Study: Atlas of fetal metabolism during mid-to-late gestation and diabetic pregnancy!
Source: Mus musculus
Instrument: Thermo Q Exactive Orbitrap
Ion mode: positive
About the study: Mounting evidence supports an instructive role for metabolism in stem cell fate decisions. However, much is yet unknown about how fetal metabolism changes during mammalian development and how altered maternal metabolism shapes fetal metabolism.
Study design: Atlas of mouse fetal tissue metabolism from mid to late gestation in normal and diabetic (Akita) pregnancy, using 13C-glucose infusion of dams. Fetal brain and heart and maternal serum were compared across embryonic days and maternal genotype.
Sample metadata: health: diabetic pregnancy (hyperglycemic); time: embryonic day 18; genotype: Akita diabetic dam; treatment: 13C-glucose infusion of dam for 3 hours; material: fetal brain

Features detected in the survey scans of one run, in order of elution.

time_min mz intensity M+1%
11.10 133.0904 1.2e4 -
11.10 213.1200 1.2e4 -
11.10 144.1377 1.1e4 -
11.10 157.0852 1.0e4 -
11.10 244.0322 8.1e3 -
11.10 384.2187 7.4e3 -
11.10 104.0742 6.4e3 -
11.15 112.0868 1.5e5 6
11.15 464.0788 1.1e5 -
11.15 465.0823 5.6e4 -
11.15 466.0856 4.0e4 -
11.15 133.1139 3.1e4 -
11.15 467.0888 2.3e4 -
11.15 387.1378 1.7e4 -
11.15 486.0605 1.6e4 -
11.15 95.0605 1.2e4 -
11.15 332.0520 1.1e4 -
11.15 161.1023 1.0e4 -
11.15 260.0093 8.5e3 -
11.15 284.1953 7.6e3 -
11.15 87.0636 7.0e3 -
11.15 187.1069 6.5e3 -
11.21 344.1830 6.4e4 17
11.21 136.1066 4.9e4 -
11.21 155.0783 4.8e4 -
11.21 424.0997 4.1e4 -
11.21 134.0938 2.3e4 -
11.21 177.0602 1.4e4 -
11.21 70.0656 1.2e4 -
11.21 158.9214 1.1e4 -
11.21 714.6398 9.9e3 -
11.21 195.0583 8.2e3 -
11.21 177.0857 7.5e3 -
11.27 163.1069 3.0e4 -
11.27 218.9831 1.9e4 -
11.27 137.1099 1.8e4 -
11.27 133.1374 1.6e4 -
11.27 119.0804 1.2e4 -
11.27 714.8057 9.9e3 -
11.27 274.1746 7.8e3 -
11.27 214.6457 7.4e3 -
11.27 154.9895 6.8e3 -
11.32 205.0034 6.8e3 -
11.38 340.0175 1.9e4 -
11.38 185.9896 8.5e3 -
11.38 92.0707 6.5e3 -
11.38 217.0809 6.1e3 -
11.44 185.1276 2.9e4 -
11.44 714.8899 1.0e4 -
11.50 341.0013 2.0e5 -
11.50 369.2475 1.3e5 20
11.50 100.1121 9.5e4 -
11.50 384.9650 2.5e4 -
11.50 406.1434 2.0e4 -
11.50 574.0702 9.8e3 -
11.50 250.1788 8.1e3 -
11.50 933.9395 7.9e3 -
11.50 378.9569 7.9e3 -
11.50 425.9787 7.3e3 -
11.50 81.0450 6.3e3 -
11.56 358.0278 1.6e5 8
11.56 598.0648 1.0e5 28
11.56 362.9831 9.5e4 -
11.56 405.0076 2.9e4 -
11.56 603.0213 2.9e4 -
11.56 601.0745 1.8e4 48
11.56 422.0335 1.3e4 -
11.56 403.9962 1.0e4 -
11.56 440.9603 7.3e3 -
11.61 357.2475 1.4e5 19
11.61 179.1277 3.0e4 -
11.61 499.0773 2.4e4 -
11.61 161.1336 1.2e4 -
11.61 625.0034 1.1e4 -
11.61 174.1481 6.7e3 -
11.61 274.9925 6.6e3 -
11.61 175.1070 6.3e3 -
11.61 201.1588 5.8e3 -
11.68 144.1013 3.7e4 -
11.68 161.1060 3.3e4 -
11.68 161.1221 2.8e4 -
11.68 586.9908 2.7e4 -
11.68 545.9780 2.7e4 -
11.68 281.0857 1.4e4 -
11.68 988.4689 1.3e4 -
11.68 205.1174 1.2e4 -
11.68 643.9392 1.1e4 -
11.68 218.1490 1.1e4 -
11.68 933.7201 8.7e3 -
11.68 212.3401 7.8e3 -
11.68 129.1269 5.4e3 -
11.68 300.2002 5.1e3 -
11.73 372.2141 1.8e5 16
11.73 523.9952 1.6e5 14
11.73 183.1095 7.0e4 -
11.73 563.9744 5.1e4 -
11.73 205.0916 2.9e4 -
11.73 562.9908 2.8e4 -
11.73 162.1249 2.6e4 -
11.73 581.0014 2.2e4 -
